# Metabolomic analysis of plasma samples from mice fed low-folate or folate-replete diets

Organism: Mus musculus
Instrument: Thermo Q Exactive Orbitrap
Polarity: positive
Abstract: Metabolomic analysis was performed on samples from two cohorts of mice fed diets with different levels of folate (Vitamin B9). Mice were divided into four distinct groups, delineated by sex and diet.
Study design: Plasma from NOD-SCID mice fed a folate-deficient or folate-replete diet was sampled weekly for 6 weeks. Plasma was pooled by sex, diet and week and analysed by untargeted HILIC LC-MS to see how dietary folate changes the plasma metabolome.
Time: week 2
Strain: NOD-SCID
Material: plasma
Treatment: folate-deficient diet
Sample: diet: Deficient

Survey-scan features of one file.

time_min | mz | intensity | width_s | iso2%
8.91 | 362.083 | 1.4e6 | 16 | -
8.91 | 259.107 | 1.4e6 | 13 | -
8.93 | 258.110 | 3.2e8 | 16 | 1
8.93 | 133.074 | 1.1e7 | 7 | -
8.93 | 132.083 | 2.8e6 | 13 | -
8.93 | 104.107 | 2.6e6 | 15 | -
8.95 | 280.092 | 1.6e7 | 12 | -
8.95 | 714.376 | 2.6e6 | 10 | -
8.95 | 389.179 | 2.4e6 | 9 | -
8.95 | 715.612 | 1.7e6 | 8 | -
8.95 | 681.949 | 1.3e6 | 12 | -
8.97 | 132.077 | 1.1e9 | 12 | -
8.97 | 133.080 | 4.9e7 | 12 | -
8.97 | 263.146 | 3.2e6 | 9 | -
8.97 | 258.124 | 2.5e6 | 10 | -
8.97 | 296.066 | 1.9e6 | 10 | -
8.99 | 114.066 | 5.0e6 | 12 | -
8.99 | 164.085 | 2.7e6 | 24 | -
8.99 | 258.121 | 2.0e6 | 14 | -
9.01 | 441.162 | 5.0e6 | 13 | -
9.01 | 343.164 | 2.4e6 | 14 | -
9.01 | 132.086 | 1.5e6 | 10 | -
9.03 | 90.055 | 3.5e7 | 9 | -
9.03 | 781.912 | 1.3e6 | 20 | -
9.05 | 94.062 | 2.6e6 | 9 | -
9.05 | 86.060 | 1.7e6 | 10 | -
9.07 | 132.066 | 2.8e7 | 9 | -
9.07 | 89.060 | 6.6e6 | 27 | -
9.07 | 129.066 | 2.3e6 | 10 | -
9.09 | 458.167 | 1.7e6 | 10 | -
9.09 | 217.129 | 1.5e6 | 10 | -
9.10 | 230.096 | 5.7e6 | 10 | -
9.12 | 391.101 | 1.7e7 | 14 | 3
9.12 | 250.051 | 1.5e6 | 22 | -
9.14 | 203.053 | 5.1e7 | 10 | 1
9.14 | 234.077 | 1.2e7 | 15 | 5
9.14 | 390.105 | 4.3e6 | 14 | -
9.14 | 616.175 | 3.1e6 | 18 | -
9.14 | 407.075 | 2.6e6 | 14 | -
9.16 | 307.026 | 6.6e6 | 12 | -
9.16 | 386.146 | 6.3e6 | 9 | -
9.16 | 244.079 | 3.9e6 | 9 | -
9.16 | 281.030 | 2.2e6 | 14 | -
9.16 | 306.030 | 1.7e6 | 12 | -
9.16 | 385.149 | 1.6e6 | 9 | -
9.18 | 304.150 | 8.5e6 | 8 | -
9.18 | 302.070 | 3.3e6 | 12 | -
9.20 | 309.129 | 4.9e6 | 9 | -
9.22 | 715.758 | 1.3e6 | 7 | -
9.24 | 189.123 | 2.9e6 | 9 | -
9.24 | 750.393 | 1.4e6 | 6 | -
9.26 | 151.048 | 4.1e6 | 9 | -
9.26 | 146.093 | 3.4e6 | 10 | -
9.26 | 152.032 | 2.6e6 | 9 | -
9.28 | 169.058 | 1.9e7 | 9 | -
9.28 | 229.118 | 4.3e6 | 12 | -
9.28 | 130.054 | 1.9e6 | 14 | -
9.30 | 147.076 | 2.6e8 | 7 | 1
9.30 | 101.071 | 7.0e6 | 7 | -
9.30 | 185.032 | 1.4e6 | 9 | -
9.32 | 762.243 | 1.5e6 | 19 | -
9.34 | 130.050 | 3.2e8 | 15 | 1
9.34 | 135.102 | 4.9e7 | 50 | -
9.34 | 84.044 | 2.5e7 | 15 | -
9.34 | 148.080 | 1.5e7 | 15 | -
9.34 | 147.072 | 1.9e6 | 9 | -
9.34 | 311.123 | 1.5e6 | 15 | -
9.36 | 101.071 | 8.3e6 | 8 | -
9.36 | 171.076 | 4.5e6 | 15 | -
9.36 | 148.074 | 2.1e6 | 14 | -
9.36 | 147.070 | 2.0e6 | 14 | -
9.37 | 130.045 | 2.2e6 | 12 | -
9.39 | 190.119 | 1.9e6 | 10 | -
9.45 | 89.060 | 6.0e6 | 302 | -
9.47 | 126.022 | 4.8e7 | 10 | 5
9.47 | 251.036 | 1.5e6 | 10 | -
9.51 | 133.061 | 5.6e6 | 10 | 3
9.53 | 176.103 | 2.2e6 | 12 | -
9.53 | 365.105 | 1.9e6 | 26 | -
9.53 | 773.075 | 1.3e6 | 14 | -
9.57 | 204.134 | 1.4e6 | 20 | -
9.65 | 227.114 | 2.2e6 | 13 | -
9.71 | 106.050 | 2.6e6 | 4 | -
9.72 | 234.077 | 6.2e6 | 20 | -
9.72 | 219.098 | 4.4e6 | 9 | -
9.72 | 599.949 | 1.7e6 | 18 | -
9.76 | 399.144 | 1.7e6 | 13 | -
9.76 | 250.051 | 1.7e6 | 15 | -
9.80 | 118.061 | 1.1e7 | 9 | -
9.80 | 106.050 | 8.3e6 | 9 | -
9.80 | 213.098 | 5.3e6 | 120 | -
9.80 | 898.917 | 2.1e6 | 16 | -
9.80 | 599.615 | 1.7e6 | 20 | -
9.82 | 214.091 | 2.9e6 | 122 | -
9.82 | 110.057 | 2.0e6 | 11 | -
9.82 | 175.071 | 2.0e6 | 9 | -
9.84 | 144.982 | 3.4e6 | 56 | -
9.90 | 114.055 | 1.5e6 | 13 | -
9.92 | 148.060 | 1.3e7 | 11 | -
9.92 | 154.074 | 8.4e6 | 11 | -
